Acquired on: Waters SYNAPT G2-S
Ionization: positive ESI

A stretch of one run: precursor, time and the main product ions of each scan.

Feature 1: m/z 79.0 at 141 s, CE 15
59.6 100

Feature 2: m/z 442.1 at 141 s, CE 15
156.9 31
159.0 100
160.0 33
215.0 29
274.1 28
317.0 22
374.4 25
419.6 22
428.7 33
442.2 26

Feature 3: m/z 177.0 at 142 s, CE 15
79.0 100
89.0 49
111.0 52
117.0 37
117.0 64
118.0 44
131.0 96
159.0 72
159.0 39
163.1 37

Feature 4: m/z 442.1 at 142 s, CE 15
81.1 18
128.8 21
135.3 25
159.0 100
177.0 24
205.0 77
205.1 27
218.1 27
218.9 25
343.3 24

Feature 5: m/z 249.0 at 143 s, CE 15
58.9 43
80.6 55
97.9 47
112.9 45
115.1 100
129.6 70
160.6 46
180.1 47
185.1 53
203.0 45

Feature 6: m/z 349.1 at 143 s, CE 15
122.9 49
138.9 77
146.9 38
156.9 47
163.0 47
164.9 58
191.0 100
201.0 65
219.0 79
261.0 62

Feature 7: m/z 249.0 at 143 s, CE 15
80.0 25
127.1 33
138.9 44
138.9 52
161.0 26
185.3 26
188.1 36
232.4 30
233.0 53
249.0 100

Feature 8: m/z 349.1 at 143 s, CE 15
122.9 50
138.9 100
147.0 32
163.0 73
165.0 42
191.0 44
201.0 31
261.0 35
261.0 93
262.0 43

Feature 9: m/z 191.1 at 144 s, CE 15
63.0 81
69.4 100
77.0 61
80.3 69
94.1 63
101.5 62
103.3 75
127.9 71
132.2 66
161.8 62

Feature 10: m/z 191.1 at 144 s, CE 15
53.5 100
70.0 69
77.0 65
80.0 45
115.0 64
131.0 55
131.9 84
132.0 47
134.0 78
153.0 91

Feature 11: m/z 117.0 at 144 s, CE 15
51.2 77
57.7 70
59.5 81
62.6 69
68.5 69
69.1 76
77.1 67
88.8 73
92.5 80
110.7 100

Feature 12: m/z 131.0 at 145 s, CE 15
52.4 40
59.8 38
63.0 29
71.2 94
77.0 30
79.0 100
83.1 19
90.2 24
113.0 49
115.0 27

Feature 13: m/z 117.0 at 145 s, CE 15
80.3 100
91.0 76
104.8 62
110.0 51
110.3 41

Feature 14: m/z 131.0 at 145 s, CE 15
60.3 23
91.0 65
113.0 45
116.0 100

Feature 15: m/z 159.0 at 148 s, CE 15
52.3 56
54.2 48
60.3 57
91.0 96
113.0 53
117.0 100
127.0 61
141.0 77
141.9 52
159.0 73

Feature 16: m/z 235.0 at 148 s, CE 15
87.0 68
120.9 62
130.9 42
138.9 100
165.0 36
166.9 44
168.8 80
198.1 33
217.0 71
235.0 59

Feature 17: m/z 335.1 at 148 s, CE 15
122.9 26
138.9 100
156.9 19
159.0 19
165.0 23
176.9 18
177.0 21
201.0 21
219.0 43
261.0 52

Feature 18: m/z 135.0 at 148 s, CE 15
63.0 100
69.7 87
70.8 62

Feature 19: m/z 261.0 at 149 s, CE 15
70.9 23
138.9 59
146.9 23
161.0 61
163.0 100
164.9 25
181.0 40
201.0 21
210.0 24
224.1 51

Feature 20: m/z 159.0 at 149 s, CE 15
63.0 22
87.0 36
101.0 24
111.0 19
113.0 24
117.0 26
129.0 20
130.1 19
141.0 18
159.0 100

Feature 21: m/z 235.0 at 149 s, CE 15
122.9 22
125.1 23
138.9 100
138.9 30
156.9 32
166.9 29
170.5 19
195.0 33
197.0 23
235.0 23

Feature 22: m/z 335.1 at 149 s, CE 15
122.9 24
138.9 100
156.9 22
159.0 13
163.0 19
164.9 16
191.0 23
195.0 15
219.0 39
261.0 27

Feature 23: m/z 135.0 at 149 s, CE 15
67.2 42
79.0 67
107.0 100
107.9 97

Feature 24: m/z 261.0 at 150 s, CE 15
79.0 47
115.0 43
117.0 40
122.9 69
138.9 44
141.0 40
198.1 100
201.0 50
240.4 35
248.0 67

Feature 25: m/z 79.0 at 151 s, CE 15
54.2 38
55.3 100
64.6 46
66.4 41
66.8 45
68.7 41
74.3 76
74.9 43
75.9 57
79.2 49

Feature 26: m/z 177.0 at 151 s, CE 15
61.0 23
63.0 43
79.0 100
89.0 30
93.3 56
103.0 24
105.0 26
117.0 60
135.0 38
159.0 47

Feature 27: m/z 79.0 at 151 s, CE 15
74.8 100

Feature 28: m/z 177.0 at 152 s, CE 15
52.4 30
68.4 15
101.0 19
113.0 16
115.0 67
117.0 47
131.3 20
136.0 28
159.0 100
160.0 24

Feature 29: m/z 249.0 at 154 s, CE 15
53.7 42
59.3 37
63.2 52
85.5 52
86.4 48
91.3 50
167.3 41
192.0 53
225.1 100
235.0 49

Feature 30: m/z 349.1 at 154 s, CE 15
122.9 74
138.9 89
142.6 26
163.0 39
165.0 30
191.0 59
201.0 45
219.0 100
220.0 25
261.0 51

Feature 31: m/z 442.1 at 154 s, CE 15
113.0 26
131.0 39
135.0 17
138.6 14
141.0 13
157.1 15
159.0 100
159.0 23
203.0 15
303.9 16

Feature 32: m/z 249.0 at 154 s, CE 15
79.0 35
122.9 41
138.9 100
157.0 48
158.0 34
161.0 39
164.1 58
207.0 63
232.2 51
249.2 62

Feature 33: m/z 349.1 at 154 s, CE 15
79.0 33
122.9 48
138.9 100
141.0 42
156.9 33
182.1 31
191.0 41
201.0 45
219.0 59
261.0 31

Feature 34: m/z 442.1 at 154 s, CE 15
81.1 20
103.0 22
107.9 40
159.0 18
159.0 100
177.0 41
191.4 22
295.6 17
332.0 21
442.4 29

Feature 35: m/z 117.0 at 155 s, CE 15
62.1 100
66.3 60
85.6 65
88.7 57
99.8 67
103.9 57
106.0 60
110.3 86
111.6 58
112.2 66

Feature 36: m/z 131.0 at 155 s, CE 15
51.0 100
75.5 84
79.0 61
82.0 61
99.5 39
103.5 68
106.0 82
109.8 39
120.0 61
121.3 95

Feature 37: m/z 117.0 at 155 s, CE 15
70.2 100

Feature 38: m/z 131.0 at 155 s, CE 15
63.0 94
79.0 100
107.1 79

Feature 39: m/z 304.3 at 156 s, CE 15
52.3 34
64.1 73
72.8 54
73.6 61
116.4 36
223.5 34
232.4 55
256.2 100
304.2 36
304.3 81

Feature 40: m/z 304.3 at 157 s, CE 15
68.5 15
195.0 14
197.7 16
220.0 15
224.4 18
254.0 15
256.2 50
257.2 38
304.2 100
304.3 74

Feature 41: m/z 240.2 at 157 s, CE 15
87.8 33
143.0 33
148.7 42
154.1 35
178.6 44
188.5 100
195.1 39
213.0 39
240.1 45
240.2 88

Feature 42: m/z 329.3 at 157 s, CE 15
91.0 6
119.1 22
136.1 7
155.1 6
182.5 7
203.9 15
240.2 9
268.2 100
269.2 11
269.2 13

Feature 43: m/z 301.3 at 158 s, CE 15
240.2 100
241.2 13
256.2 4

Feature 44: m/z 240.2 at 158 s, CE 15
97.1 7
133.0 10
143.0 18
155.1 25
194.9 7
200.0 57
208.0 12
211.0 10
223.0 7
240.2 100

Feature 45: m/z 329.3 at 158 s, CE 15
81.1 7
119.1 20
184.0 4
214.5 6
227.1 5
240.2 17
268.2 100
269.2 12
269.2 26
290.0 8

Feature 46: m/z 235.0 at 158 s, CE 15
65.4 44
77.8 40
85.5 41
114.2 36
120.2 100
138.0 52
155.9 45
163.7 40
192.3 67
201.3 46

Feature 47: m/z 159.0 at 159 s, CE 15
59.1 30
72.7 46
87.0 37
87.0 31
89.0 64
90.5 59
100.2 39
143.0 100
145.5 28
159.0 30

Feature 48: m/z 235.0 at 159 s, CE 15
79.0 13
81.5 16
93.5 100
130.5 14
138.9 17
156.9 20
162.5 11
171.0 17
176.3 34
235.0 18

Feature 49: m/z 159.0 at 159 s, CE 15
59.0 49
63.0 36
78.2 51
79.0 73
85.0 47
100.2 58
113.0 100
114.0 55
130.0 35
141.0 49

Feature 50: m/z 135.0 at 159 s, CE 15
60.7 20
69.1 13
72.5 27
79.4 20
87.9 15
97.3 14
99.6 100
101.7 17
107.7 15
110.4 28

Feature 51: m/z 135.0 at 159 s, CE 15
53.0 24
55.8 100
56.2 78
69.2 33
103.3 35
106.2 35
110.6 61
112.4 51

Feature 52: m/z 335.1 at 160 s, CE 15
67.2 25
84.7 34
122.9 32
124.1 36
138.9 100
156.9 36
164.9 26
201.0 27
279.1 26
309.0 25

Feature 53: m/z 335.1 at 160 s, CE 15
128.3 100
138.9 81
162.9 28
165.0 54
166.6 39
175.0 61
203.0 98
220.0 33
230.0 26
261.0 54

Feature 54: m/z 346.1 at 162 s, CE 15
50.0 54
73.9 43
109.6 23
111.7 23
136.8 17
191.0 24
287.4 40
327.5 18
328.1 27
346.1 100

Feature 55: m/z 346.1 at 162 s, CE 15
138.9 14
183.6 10
190.1 14
209.0 10
213.3 22
213.6 14
261.0 10
263.4 9
328.1 10
346.1 100

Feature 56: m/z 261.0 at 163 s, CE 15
61.5 73
68.6 70
75.8 66
80.4 54
127.4 82
145.3 68
154.1 62
184.0 58
194.9 65
250.2 100

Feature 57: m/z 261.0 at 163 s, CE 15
70.7 37
132.9 100
134.9 23
136.0 27
138.7 44
173.0 30
191.0 33
222.3 28
232.4 22
245.1 38

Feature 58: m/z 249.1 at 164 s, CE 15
54.0 34
79.5 28
99.7 21
107.7 24
114.2 100
126.0 30
173.8 24
196.2 24
230.3 24
249.1 61

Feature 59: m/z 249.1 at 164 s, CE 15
115.1 45
136.1 36
137.0 34
138.1 39
139.4 61
157.8 90
206.0 42
228.4 43
238.6 52
238.8 100

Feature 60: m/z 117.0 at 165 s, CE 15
52.5 52
56.5 100
57.6 68
69.0 63
83.3 47
97.6 55
101.1 62
103.1 77
105.2 91
115.3 55
